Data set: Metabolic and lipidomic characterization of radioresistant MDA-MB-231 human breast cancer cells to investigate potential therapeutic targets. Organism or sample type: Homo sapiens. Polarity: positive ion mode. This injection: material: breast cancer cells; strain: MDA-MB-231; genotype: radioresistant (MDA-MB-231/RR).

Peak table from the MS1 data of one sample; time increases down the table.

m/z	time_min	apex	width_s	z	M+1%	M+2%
816.5	0.29	3.0e4	2	-	-	-
608.2	0.29	2.8e4	2	-	-	-
730.7	0.29	2.4e4	2	-	-	-
797.1	0.29	1.9e4	1	-	-	-
766.4	0.29	2.1e4	5	-	-	-
840.5	0.29	1.9e4	1	-	-	-
831.6	0.29	1.8e4	3	-	-	-
818.1	0.29	3.7e4	12	-	-	-
564.3	0.29	2.5e4	3	-	-	-
792.4	0.29	2.4e4	12	1	61	-
827.5	0.29	2.3e4	4	-	-	-
822.8	0.29	2.3e4	10	-	-	-
769.3	0.29	2.2e4	5	-	-	-
797.3	0.29	2.2e4	3	-	-	-
750.4	0.29	2.1e4	5	-	-	-
825.1	0.29	2.0e4	6	-	-	-
1058.5	0.29	2.0e4	1	-	-	-
639.1	0.29	2.0e4	6	-	-	-
799.1	0.29	3.0e4	15	-	-	-
1036.1	0.29	2.3e4	3	-	-	-
1168.5	0.29	2.3e4	1	-	-	-
735.5	0.29	2.2e4	4	-	-	-
670.9	0.29	2.1e4	7	1	67	-
533.3	0.29	1.9e4	1	-	-	-
785.4	0.29	3.2e4	5	-	-	-
608.7	0.29	2.9e4	10	-	-	-
508.7	0.29	2.6e4	4	-	-	-
611.9	0.29	2.5e4	11	-	-	-
842.9	0.29	1.8e4	4	-	-	-
531.8	0.30	3.4e4	3	-	-	-
796.6	0.30	2.6e4	5	-	-	-
721.3	0.30	2.3e4	5	-	-	-
607.9	0.30	2.2e4	3	-	-	-
719.9	0.30	2.1e4	3	-	-	-
836.1	0.30	2.0e4	1	-	-	-
812.0	0.30	1.9e4	1	-	-	-
1034.3	0.30	1.9e4	14	-	-	-
1038.7	0.30	1.8e4	5	-	-	-
759.3	0.30	3.6e4	8	-	-	-
815.5	0.30	2.8e4	3	-	-	-
